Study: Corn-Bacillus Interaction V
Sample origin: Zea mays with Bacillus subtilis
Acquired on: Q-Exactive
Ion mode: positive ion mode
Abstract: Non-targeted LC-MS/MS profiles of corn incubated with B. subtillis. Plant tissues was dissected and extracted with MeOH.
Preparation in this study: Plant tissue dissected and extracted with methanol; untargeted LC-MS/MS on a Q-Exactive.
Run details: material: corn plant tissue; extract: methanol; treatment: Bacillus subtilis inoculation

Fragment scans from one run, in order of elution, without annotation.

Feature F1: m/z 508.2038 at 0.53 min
103.0542 = 2
120.0808 = 100
121.0842 = 11
131.0491 = 3
149.0598 = 3
166.0863 = 88
167.0898 = 11
207.0652 = 4
508.1997 = 9

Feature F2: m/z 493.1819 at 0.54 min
85.0285 = 5
103.0542 = 2
107.0491 = 7
120.0808 = 100
121.0842 = 8
127.0391 = 3
131.0492 = 4
145.0495 = 3
148.0393 = 6
149.0601 = 3
152.0345 = 2
166.0499 = 24
166.0863 = 75
167.0548 = 2
167.0899 = 8
328.1017 = 2

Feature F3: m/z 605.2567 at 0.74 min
85.0291 = 3
140.0694 = 2
235.1442 = 12
281.1536 = 2
319.1405 = 4
383.1878 = 3
443.2025 = 100
444.2047 = 25
445.2168 = 4
475.9878 = 2
605.2562 = 54

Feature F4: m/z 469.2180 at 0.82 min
84.0809 = 100
85.0851 = 6
140.0683 = 7
469.2179 = 29

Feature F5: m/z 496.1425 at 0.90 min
97.0293 = 2
137.0612 = 2
140.0697 = 5
155.0357 = 2
162.0567 = 2
167.0710 = 1
184.1312 = 1
184.2204 = 2
197.0830 = 2
318.0976 = 2
329.9908 = 2
333.1155 = 11
334.0942 = 5
347.0991 = 3
363.0948 = 2
384.0863 = 2
460.8687 = 1
496.1427 = 100

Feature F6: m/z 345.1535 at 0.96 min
85.0286 = 2
117.0909 = 2
132.0446 = 1
164.0340 = 2
165.0398 = 1
165.0887 = 2
167.0706 = 2
168.0292 = 3
183.0989 = 2
185.0426 = 3
185.0784 = 10
203.0525 = 7
259.1187 = 1
285.1306 = 3
301.1250 = 16
302.1239 = 2
327.1432 = 1
345.1537 = 100

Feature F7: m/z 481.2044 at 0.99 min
126.0565 = 5
140.0682 = 46
188.0724 = 2
259.1232 = 10
277.1020 = 3
277.1292 = 64
278.1330 = 11
302.1237 = 32
303.1265 = 9
319.1155 = 6
319.1511 = 100
320.1534 = 20
481.2023 = 33

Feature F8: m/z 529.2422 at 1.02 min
118.0653 = 2
144.0810 = 3
146.0600 = 22
159.0917 = 3
188.0706 = 100
189.0739 = 14
205.0972 = 27
206.1005 = 4

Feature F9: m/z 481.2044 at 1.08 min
140.0682 = 25
188.0707 = 3
231.0755 = 2
233.1400 = 2
259.1188 = 8
260.1219 = 2
277.1291 = 64
278.1319 = 12
301.1394 = 2
302.1237 = 35
303.1259 = 6
319.1510 = 100
320.1540 = 22
481.2034 = 30

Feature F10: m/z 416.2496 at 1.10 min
85.0292 = 2
86.0970 = 3
89.0605 = 9
103.0754 = 28
133.0876 = 12
140.0703 = 9
147.1038 = 3
157.0985 = 4
170.0934 = 2
194.0469 = 3
209.1384 = 100
210.1452 = 11
256.0860 = 3
294.8270 = 2
297.1465 = 10
416.2475 = 20

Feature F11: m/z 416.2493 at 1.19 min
89.0599 = 12
103.0754 = 29
133.0859 = 12
140.0699 = 4
147.1036 = 5
177.1141 = 2
209.1385 = 100
210.1415 = 11
213.0665 = 4
296.0998 = 8
416.2490 = 19

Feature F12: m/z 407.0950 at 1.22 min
85.0289 = 3
144.0125 = 4
144.0491 = 8
144.0666 = 5
162.0603 = 14
176.0398 = 14
182.0466 = 3
210.0428 = 11
211.0466 = 2
233.0806 = 3
237.0304 = 2
246.8411 = 3
262.0774 = 8
268.9970 = 5
279.1064 = 8
325.1758 = 3
363.0419 = 9
407.0955 = 100

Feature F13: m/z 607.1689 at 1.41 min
140.0695 = 4
296.0460 = 9
312.0408 = 20
313.0481 = 4
324.0463 = 6
340.0363 = 16
342.0577 = 5
358.0473 = 18
359.0550 = 2
504.1043 = 22
505.1181 = 6
520.0278 = 4
520.0995 = 100
521.1032 = 25
522.1086 = 7
548.1036 = 4
607.1669 = 21

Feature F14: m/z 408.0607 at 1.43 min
85.0291 = 3
97.0293 = 4
120.0821 = 8
121.0293 = 3
162.0565 = 4
182.0475 = 3
210.0402 = 18
238.0394 = 19
256.0512 = 6
264.0177 = 84
265.0250 = 12
273.0255 = 4
282.0003 = 5
282.0282 = 100
283.0360 = 10
306.0328 = 7
336.0443 = 9
408.0609 = 38

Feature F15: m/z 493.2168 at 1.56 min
85.0289 = 1
124.0884 = 2
127.0403 = 1
140.0702 = 2
161.0613 = 1
330.1479 = 2
331.1635 = 15
332.1664 = 3
372.1557 = 1
373.1627 = 1
493.2165 = 100

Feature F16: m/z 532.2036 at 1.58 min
85.0285 = 2
127.0404 = 1
140.0698 = 1
146.0602 = 4
162.0550 = 12
163.0606 = 1
174.0549 = 3
180.0633 = 2
190.0500 = 6
192.0656 = 3
196.0457 = 1
208.0606 = 10
318.1025 = 1
370.1195 = 1
375.1341 = 1
393.1377 = 3
444.1581 = 1
532.2000 = 100

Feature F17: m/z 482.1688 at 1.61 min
91.0551 = 2
119.0494 = 7
137.0598 = 61
138.0648 = 5
140.0683 = 18
151.0754 = 39
181.0860 = 100
182.0896 = 10

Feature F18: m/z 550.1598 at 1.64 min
85.0293 = 4
120.0445 = 6
161.0599 = 15
177.0553 = 7
193.0865 = 9
209.0269 = 97
210.0300 = 13
265.1551 = 7
287.1063 = 5
287.1363 = 100
288.1388 = 8
371.0861 = 4

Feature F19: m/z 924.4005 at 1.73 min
91.0545 = 3
119.0493 = 8
147.0442 = 100
148.0475 = 11
203.1180 = 5
204.1022 = 31
205.1057 = 4
218.1183 = 3
274.1907 = 5
366.1568 = 3
436.2476 = 3
454.2534 = 5
600.2902 = 5
762.3440 = 8
763.3429 = 3
924.3987 = 17

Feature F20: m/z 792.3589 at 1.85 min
119.0493 = 7
121.0297 = 6
145.0283 = 21
147.0441 = 98
148.0478 = 8
177.0547 = 100
178.0605 = 11
204.1022 = 29
233.1323 = 4
234.1125 = 32
274.1957 = 5
304.2016 = 8
366.1611 = 5
454.2561 = 9
484.2741 = 4
630.3016 = 17
631.3054 = 6
792.3556 = 46

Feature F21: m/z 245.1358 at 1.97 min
86.0965 = 16
87.0998 = 1
124.0872 = 1
132.1019 = 1
245.1359 = 100

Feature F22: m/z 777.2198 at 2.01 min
110.0600 = 4
123.0441 = 5
137.0472 = 5
138.0551 = 4
147.0441 = 4
153.0548 = 5
166.0500 = 87
167.0535 = 8
181.0369 = 12
194.0449 = 100
195.0484 = 11
196.0605 = 59
197.0639 = 6
212.0554 = 38
213.0589 = 5
224.0555 = 97
225.0593 = 12
242.0659 = 23

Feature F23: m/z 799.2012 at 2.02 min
119.0505 = 3
155.1203 = 5
162.0572 = 7
185.0421 = 74
186.0484 = 6
190.0490 = 5
191.0554 = 12
203.0524 = 15
218.0455 = 3
231.0477 = 45
265.0858 = 14
396.0899 = 12
397.0995 = 3
426.0474 = 5
426.1007 = 100
427.1042 = 19
493.2805 = 6
495.0837 = 7

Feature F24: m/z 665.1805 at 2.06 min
81.0336 = 3
85.0285 = 3
97.0295 = 3
109.0284 = 14
127.0390 = 7
162.0550 = 100
163.0585 = 10
190.0499 = 41
191.0533 = 5
204.0664 = 3
208.0605 = 26
209.0637 = 4
262.0709 = 2
270.0760 = 7
316.0809 = 6
334.0924 = 7
352.1024 = 4
478.1362 = 3

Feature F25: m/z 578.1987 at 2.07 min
85.0285 = 2
130.0650 = 5
138.0549 = 4
140.0706 = 8
145.0761 = 4
150.0549 = 4
157.0761 = 26
158.0795 = 3
203.0815 = 100
204.0850 = 13
214.0710 = 7
267.1125 = 2
325.1179 = 12
326.1211 = 3
342.1450 = 26
343.1480 = 6
578.1976 = 3

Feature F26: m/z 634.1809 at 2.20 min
81.0337 = 6
97.0285 = 4
109.0284 = 12
121.0284 = 100
122.0317 = 9
127.0388 = 6
139.0390 = 12
162.0550 = 77
163.0585 = 8
190.0498 = 33
191.0532 = 4
208.0604 = 22
265.0704 = 14
270.0761 = 3
283.0805 = 5
316.0810 = 3
334.0919 = 8
352.1026 = 3

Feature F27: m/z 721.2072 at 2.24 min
81.0337 = 2
109.0285 = 9
127.0390 = 4
162.0550 = 100
163.0585 = 10
190.0499 = 38
191.0533 = 5
208.0605 = 28
209.0636 = 3
270.0760 = 3
316.0818 = 4
334.0921 = 10
352.1025 = 9
370.1136 = 5

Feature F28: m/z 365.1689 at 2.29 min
81.0336 = 2
85.0285 = 3
97.0258 = 1
109.0284 = 2
122.0576 = 1
127.0388 = 3
136.0394 = 2
147.0441 = 2
148.0389 = 2
178.0478 = 2
192.0631 = 3
201.0369 = 16
209.0657 = 1
244.0603 = 1
266.0995 = 3
283.1020 = 10
284.1059 = 2
365.1684 = 100

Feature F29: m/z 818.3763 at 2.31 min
109.0297 = 7
121.0299 = 6
127.0392 = 10
147.0441 = 100
148.0478 = 10
162.0572 = 8
177.0550 = 10
203.1207 = 7
204.1021 = 47
205.1076 = 6
274.1947 = 7
292.2063 = 7
363.1420 = 25
476.2241 = 8
477.2264 = 6
479.1782 = 16
672.3453 = 6
818.3716 = 33

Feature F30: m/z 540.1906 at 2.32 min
85.0286 = 4
91.0551 = 4
93.0335 = 12
95.0492 = 7
106.0413 = 8
109.0284 = 4
121.0649 = 17
125.0598 = 8
127.0391 = 6
147.0460 = 4
149.0598 = 41
153.0910 = 14
177.0547 = 39
178.0582 = 4
181.0859 = 30
209.0809 = 100
210.0844 = 13
223.0424 = 7

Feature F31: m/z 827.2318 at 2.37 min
95.0104 = 12
96.0182 = 15
113.0210 = 15
127.0388 = 16
128.0444 = 12
141.0522 = 13
157.0473 = 14
162.0549 = 12
169.0472 = 28
185.0421 = 35
186.0497 = 13
230.0420 = 12
231.0475 = 29
246.0372 = 28
379.0876 = 36
409.0981 = 100
410.1026 = 30
440.1161 = 25

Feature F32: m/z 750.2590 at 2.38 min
95.0104 = 8
96.0182 = 7
113.0210 = 9
125.0211 = 7
127.0394 = 8
147.0444 = 12
157.0473 = 9
162.0572 = 17
169.0473 = 14
185.0420 = 31
190.0500 = 8
203.0526 = 10
231.0477 = 30
363.1418 = 85
364.1446 = 17
379.0875 = 100
380.0913 = 23
410.1058 = 17

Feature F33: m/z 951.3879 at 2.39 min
119.0492 = 9
147.0441 = 100
148.0476 = 10
162.0550 = 36
190.0499 = 13
203.1179 = 7
204.1021 = 49
205.1055 = 7
208.0606 = 4
218.1176 = 4
221.1286 = 4
274.1912 = 6
275.1790 = 6
292.2013 = 15
438.2385 = 9
789.3345 = 19
790.3394 = 10
951.3895 = 8

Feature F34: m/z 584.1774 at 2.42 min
121.0284 = 52
122.0317 = 14
147.0441 = 10
149.0598 = 8
163.0755 = 4
169.0473 = 5
177.0547 = 8
181.0860 = 6
184.0370 = 5
207.0652 = 5
209.0810 = 16
230.0426 = 13
232.0705 = 7
265.0698 = 5
272.0526 = 4
374.0847 = 26
375.0877 = 5
584.1742 = 100

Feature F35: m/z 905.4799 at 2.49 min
145.0304 = 8
147.0441 = 63
177.0546 = 35
203.1210 = 9
204.1020 = 89
205.1085 = 11
221.1286 = 13
234.1124 = 23
274.1910 = 12
275.1746 = 23
292.2014 = 85
293.2051 = 15
305.1854 = 9
322.2122 = 26
438.2385 = 100
439.2418 = 27
468.2492 = 76
469.2531 = 27

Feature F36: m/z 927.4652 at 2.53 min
314.1828 = 2
460.2206 = 100
461.2237 = 30
462.2260 = 3
490.2310 = 91
491.2342 = 28
492.2364 = 3

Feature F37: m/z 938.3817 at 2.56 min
119.0491 = 8
145.0283 = 6
147.0441 = 100
148.0475 = 11
162.0552 = 4
177.0547 = 29
178.0582 = 4
203.1178 = 6
204.1021 = 35
205.1053 = 6
218.1176 = 4
234.1123 = 7
274.1905 = 3
292.2011 = 6
468.2488 = 6
469.2522 = 8
470.2540 = 6
938.3933 = 13

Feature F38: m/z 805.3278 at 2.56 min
109.0285 = 20
147.0441 = 85
162.0573 = 100
163.0391 = 45
175.0393 = 22
177.0573 = 31
181.0522 = 15
190.0502 = 36
191.0731 = 13
204.1021 = 78
207.0652 = 59
208.0644 = 18
220.0969 = 26
234.1160 = 15
292.2020 = 23
454.2419 = 12
660.3207 = 13
805.3278 = 41

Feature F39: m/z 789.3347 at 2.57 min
119.0492 = 8
147.0441 = 100
148.0474 = 9
162.0550 = 30
163.0585 = 3
190.0498 = 9
203.1178 = 6
204.1021 = 42
205.1054 = 5
208.0603 = 4
218.1177 = 4
221.1285 = 3
274.1911 = 6
275.1729 = 4
292.2015 = 12
438.2388 = 8
643.2976 = 5
789.3348 = 22

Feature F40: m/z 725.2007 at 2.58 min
109.0285 = 12
127.0390 = 8
147.0442 = 10
162.0550 = 100
163.0587 = 10
166.0501 = 4
177.0548 = 12
190.0499 = 41
191.0536 = 5
194.0449 = 19
204.1016 = 4
207.0656 = 10
208.0605 = 40
209.0637 = 4
270.0755 = 4
316.0819 = 6
334.0923 = 9
352.1023 = 6

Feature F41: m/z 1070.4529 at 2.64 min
147.0441 = 4
162.0550 = 12
177.0550 = 3
190.0527 = 5
207.0653 = 3
208.0639 = 3
490.2312 = 100
491.2346 = 31
492.2483 = 2

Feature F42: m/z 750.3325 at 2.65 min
109.0285 = 13
120.0447 = 12
121.0285 = 33
127.0406 = 14
145.0284 = 30
146.0603 = 16
147.0441 = 94
162.0551 = 56
177.0546 = 100
178.0589 = 12
190.0499 = 20
204.1022 = 63
205.1063 = 12
207.0649 = 14
208.0605 = 16
292.2013 = 17
468.2483 = 21
750.3257 = 48

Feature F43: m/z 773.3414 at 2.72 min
119.0492 = 7
146.0601 = 22
147.0441 = 100
148.0475 = 11
174.0550 = 8
192.0657 = 4
203.1179 = 6
204.1021 = 41
205.1057 = 6
218.1177 = 3
221.1290 = 3
274.1911 = 6
275.1730 = 4
292.2014 = 12
438.2388 = 8
627.3023 = 6
628.3049 = 3
773.3398 = 24

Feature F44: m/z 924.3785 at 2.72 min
91.0544 = 4
109.0286 = 5
118.0863 = 4
119.0491 = 10
127.0390 = 7
147.0441 = 100
148.0477 = 10
162.0571 = 7
177.0548 = 7
203.1178 = 7
204.1021 = 45
205.1054 = 6
207.0652 = 4
274.1957 = 4
275.1790 = 3
292.2020 = 6
830.3353 = 5
924.3746 = 6

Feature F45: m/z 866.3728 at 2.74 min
145.0285 = 29
147.0441 = 10
162.0549 = 11
175.0390 = 20
177.0547 = 100
178.0580 = 12
190.0502 = 5
207.0653 = 60
208.0697 = 8
233.1284 = 8
234.1125 = 47
235.1163 = 6
304.2013 = 9
305.1826 = 6
322.2125 = 20
498.2603 = 14
499.2635 = 5
866.3724 = 19

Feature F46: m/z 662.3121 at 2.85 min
109.0285 = 11
127.0390 = 8
145.0285 = 11
147.0442 = 24
162.0548 = 14
163.0395 = 8
177.0547 = 100
178.0586 = 12
180.0781 = 8
191.0731 = 9
192.0783 = 43
204.1022 = 39
207.0652 = 12
292.2019 = 11
321.0808 = 12
353.1042 = 9
371.1115 = 8
662.3070 = 42

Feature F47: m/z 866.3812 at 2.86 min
109.0284 = 17
127.0389 = 14
145.0303 = 25
146.0598 = 15
147.0443 = 22
162.0551 = 74
163.0606 = 7
174.0574 = 9
175.0393 = 16
177.0547 = 100
178.0605 = 9
190.0499 = 22
207.0653 = 49
208.0650 = 15
234.1127 = 42
235.1194 = 7
322.2180 = 13
690.3331 = 9

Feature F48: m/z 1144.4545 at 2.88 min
91.0543 = 7
109.0284 = 4
119.0492 = 13
145.0284 = 14
146.0599 = 7
147.0441 = 100
148.0474 = 9
162.0549 = 14
175.0390 = 9
177.0547 = 55
178.0581 = 4
190.0499 = 6
203.1184 = 5
204.1021 = 32
207.0654 = 27
234.1125 = 9
806.3665 = 3
1144.4515 = 5

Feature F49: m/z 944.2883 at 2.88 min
107.0493 = 6
109.0297 = 10
127.0391 = 10
145.0287 = 7
146.0601 = 6
147.0440 = 9
162.0551 = 100
163.0585 = 10
175.0394 = 5
177.0547 = 26
190.0498 = 35
191.0533 = 4
204.1051 = 4
207.0654 = 15
208.0637 = 29
316.0814 = 7
334.0922 = 10
352.1035 = 6

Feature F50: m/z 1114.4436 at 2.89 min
91.0543 = 4
119.0492 = 12
145.0284 = 11
147.0441 = 100
148.0476 = 10
162.0550 = 9
177.0547 = 49
178.0581 = 5
203.1176 = 6
204.1020 = 37
205.1059 = 4
207.0652 = 6
218.1209 = 4
274.1908 = 4
612.2894 = 3
630.3022 = 4
776.3395 = 4
1114.4396 = 6

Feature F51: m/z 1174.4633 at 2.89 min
91.0542 = 7
109.0296 = 5
119.0492 = 14
145.0286 = 15
146.0603 = 6
147.0441 = 100
148.0475 = 10
162.0551 = 19
175.0392 = 18
177.0548 = 51
178.0603 = 5
190.0502 = 8
203.1217 = 4
204.1021 = 31
207.0652 = 51
208.0697 = 7
234.1128 = 13
1174.4784 = 5

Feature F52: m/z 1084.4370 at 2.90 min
91.0543 = 5
109.0296 = 4
119.0493 = 10
145.0284 = 7
146.0620 = 3
147.0441 = 100
148.0474 = 10
162.0548 = 13
177.0548 = 27
190.0499 = 5
203.1182 = 5
204.1020 = 28
205.1087 = 3
207.0651 = 4
208.0638 = 3
274.1947 = 3
776.3558 = 3
1084.4309 = 4

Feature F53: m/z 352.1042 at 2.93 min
81.0344 = 2
85.0293 = 3
86.0974 = 3
97.0295 = 3
109.0297 = 4
120.0810 = 4
127.0404 = 3
145.0301 = 3
147.0443 = 5
162.0551 = 100
163.0584 = 11
177.0548 = 6
190.0500 = 21
191.0558 = 3
191.0722 = 3
207.0686 = 2
208.0603 = 10
230.1410 = 4

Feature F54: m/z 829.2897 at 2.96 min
85.0294 = 14
109.0296 = 20
127.0391 = 37
146.0601 = 39
147.0441 = 67
162.0550 = 100
174.0572 = 16
175.0414 = 16
177.0547 = 69
190.0498 = 31
204.1020 = 25
205.0505 = 22
207.0657 = 43
208.0640 = 22
381.1176 = 21
395.1385 = 17
440.1440 = 18
667.2502 = 17

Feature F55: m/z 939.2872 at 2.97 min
109.0297 = 18
127.0391 = 15
145.0303 = 12
146.0601 = 38
147.0440 = 30
162.0551 = 100
174.0557 = 14
175.0392 = 15
177.0548 = 43
190.0526 = 37
192.0678 = 11
204.1056 = 10
207.0650 = 27
208.0641 = 21
316.0873 = 10
334.0974 = 9
571.1802 = 17
939.2859 = 42

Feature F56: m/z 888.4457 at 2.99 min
109.0285 = 8
119.0494 = 8
127.0389 = 6
146.0620 = 14
147.0441 = 100
148.0479 = 10
162.0550 = 43
175.0415 = 7
177.0546 = 17
190.0499 = 14
204.1020 = 29
205.1086 = 5
207.0655 = 20
208.0645 = 8
232.0705 = 12
455.1304 = 6
457.1458 = 10
888.4514 = 17

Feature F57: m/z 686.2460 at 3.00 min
109.0283 = 34
124.0393 = 60
127.0391 = 29
146.0600 = 85
147.0443 = 51
162.0550 = 93
167.0703 = 79
173.0596 = 54
174.0548 = 28
177.0546 = 33
190.0519 = 28
205.0471 = 92
205.0860 = 100
207.0656 = 36
217.0861 = 48
268.0818 = 76
383.1497 = 30
686.2496 = 66

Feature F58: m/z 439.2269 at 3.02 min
86.0974 = 3
119.0505 = 9
120.0821 = 3
130.1229 = 5
145.0285 = 6
147.0441 = 100
148.0494 = 12
177.0572 = 17
204.1020 = 84
205.1054 = 17
221.1321 = 4
275.1749 = 15
276.1616 = 3
276.1833 = 3
292.2014 = 19
293.1555 = 3
293.1906 = 59
294.1938 = 13

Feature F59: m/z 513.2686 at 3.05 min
81.0344 = 2
109.0285 = 4
127.0405 = 3
145.0284 = 10
146.0612 = 2
147.0440 = 7
162.0550 = 10
177.0548 = 40
190.0527 = 3
204.1050 = 3
207.0679 = 2
208.0627 = 2
315.1457 = 2
323.0929 = 3
351.2204 = 3
438.2455 = 2
495.2650 = 3
513.2670 = 100

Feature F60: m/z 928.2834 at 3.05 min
81.0336 = 8
107.0493 = 11
109.0285 = 21
127.0391 = 19
146.0601 = 100
147.0444 = 16
147.0632 = 9
162.0550 = 78
163.0584 = 10
174.0550 = 56
175.0416 = 16
177.0548 = 28
190.0498 = 30
192.0655 = 43
207.0653 = 45
208.0649 = 17
300.0869 = 9
318.0964 = 13

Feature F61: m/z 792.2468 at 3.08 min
109.0284 = 16
127.0390 = 9
145.0284 = 17
146.0600 = 19
147.0442 = 13
162.0551 = 63
174.0548 = 8
177.0547 = 100
178.0585 = 8
190.0500 = 18
207.0653 = 15
208.0638 = 11
230.0425 = 11
265.1543 = 40
374.0846 = 17
441.2014 = 17
463.1832 = 8
792.2468 = 57

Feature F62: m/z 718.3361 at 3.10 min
109.0295 = 10
119.0494 = 15
127.0404 = 8
145.0284 = 12
146.0604 = 13
147.0441 = 100
148.0490 = 7
161.0617 = 7
162.0550 = 36
175.0388 = 15
177.0547 = 41
190.0522 = 9
191.0728 = 6
204.1019 = 47
207.0652 = 31
555.2842 = 7
572.2940 = 13
718.3348 = 32

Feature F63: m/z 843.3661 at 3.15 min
107.0492 = 3
109.0284 = 4
127.0389 = 4
146.0602 = 18
147.0444 = 4
162.0551 = 11
174.0552 = 8
175.0413 = 2
177.0547 = 5
190.0500 = 4
192.0653 = 4
194.0448 = 5
207.0653 = 6
208.0641 = 3
433.1735 = 100
434.1765 = 26
435.1793 = 3

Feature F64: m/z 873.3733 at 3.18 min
109.0285 = 3
127.0385 = 3
145.0285 = 3
146.0602 = 9
147.0440 = 6
162.0550 = 14
174.0554 = 4
175.0385 = 3
177.0547 = 14
190.0496 = 3
192.0648 = 2
207.0652 = 9
208.0611 = 2
433.1735 = 100
434.1768 = 27
463.1840 = 93
464.1874 = 26
465.1909 = 2

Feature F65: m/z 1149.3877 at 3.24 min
109.0285 = 17
127.0405 = 10
145.0301 = 7
146.0601 = 40
147.0461 = 13
162.0551 = 100
163.0588 = 10
174.0551 = 15
175.0416 = 13
177.0546 = 27
190.0528 = 37
192.0683 = 8
207.0651 = 27
208.0647 = 16
316.0820 = 14
463.1839 = 34
464.1910 = 12
709.2096 = 7

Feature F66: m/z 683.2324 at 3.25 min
146.0620 = 3
147.0440 = 11
162.0549 = 12
177.0546 = 10
190.0529 = 5
204.1045 = 4
205.0473 = 100
206.0509 = 10
207.0658 = 8
232.0706 = 6
245.0783 = 7
256.0741 = 4
257.0782 = 4
457.1423 = 8
458.1525 = 12
664.2092 = 8
665.2131 = 7
683.2300 = 29

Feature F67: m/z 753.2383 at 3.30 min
109.0294 = 8
127.0390 = 11
145.0304 = 6
146.0601 = 58
147.0442 = 15
162.0551 = 19
174.0552 = 27
175.0411 = 9
177.0544 = 28
190.0523 = 6
192.0652 = 15
205.0473 = 100
206.0538 = 9
207.0653 = 15
301.0675 = 26
302.0775 = 6
625.1862 = 6
691.4008 = 6

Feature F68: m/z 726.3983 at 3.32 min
91.0542 = 2
119.0491 = 6
147.0441 = 100
148.0474 = 10
162.0550 = 3
177.0548 = 4
203.1181 = 6
204.1021 = 36
205.1053 = 4
218.1180 = 3
274.1910 = 6
275.1726 = 3
292.2014 = 8
438.2387 = 4
580.3592 = 5
726.3959 = 30

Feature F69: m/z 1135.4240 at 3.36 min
109.0298 = 5
127.0390 = 4
145.0304 = 3
146.0601 = 16
147.0442 = 6
162.0551 = 32
163.0607 = 3
174.0553 = 6
175.0392 = 4
177.0548 = 15
190.0499 = 11
205.0501 = 4
207.0655 = 12
208.0647 = 5
477.1337 = 4
477.1997 = 100
478.2029 = 25
681.2147 = 6

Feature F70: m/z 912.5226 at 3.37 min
119.0491 = 9
146.0601 = 22
147.0441 = 100
148.0474 = 10
162.0550 = 19
174.0550 = 10
175.0415 = 6
177.0547 = 15
190.0501 = 8
203.1179 = 7
204.1021 = 46
205.1061 = 6
207.0655 = 20
274.1957 = 6
292.2070 = 7
776.4160 = 10
876.5044 = 8
877.4995 = 6

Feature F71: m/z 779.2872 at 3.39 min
117.0334 = 3
145.0285 = 21
146.0316 = 2
146.0600 = 3
162.0549 = 4
177.0547 = 100
178.0581 = 11
184.0731 = 2
248.1282 = 4
265.1544 = 26
266.1579 = 5
291.1339 = 3
361.0897 = 4
441.2021 = 10
442.2056 = 3

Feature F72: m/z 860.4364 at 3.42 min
145.0284 = 27
147.0440 = 26
177.0547 = 99
178.0581 = 11
203.1180 = 12
204.1021 = 78
205.1056 = 10
213.1275 = 100
214.1309 = 15
274.1909 = 12
275.1742 = 13
292.2016 = 30
322.2124 = 11
468.2495 = 44
469.2523 = 13
842.4226 = 41
843.4258 = 25
844.4324 = 11

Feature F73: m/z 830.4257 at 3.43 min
119.0493 = 8
147.0441 = 100
148.0476 = 9
162.0549 = 8
177.0547 = 8
203.1178 = 10
204.1021 = 63
205.1085 = 9
213.1275 = 68
214.1307 = 10
274.1911 = 10
275.1797 = 8
292.2016 = 18
438.2389 = 11
666.3752 = 6
812.4114 = 46
813.4157 = 26
814.4203 = 11

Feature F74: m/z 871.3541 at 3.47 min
109.0297 = 3
127.0407 = 3
145.0284 = 6
146.0600 = 8
147.0459 = 4
162.0571 = 8
167.0704 = 5
174.0572 = 3
177.0547 = 34
181.0496 = 7
190.0527 = 4
207.0649 = 6
331.0622 = 3
381.1400 = 3
397.1294 = 4
565.1960 = 4
595.2175 = 3
871.3527 = 100
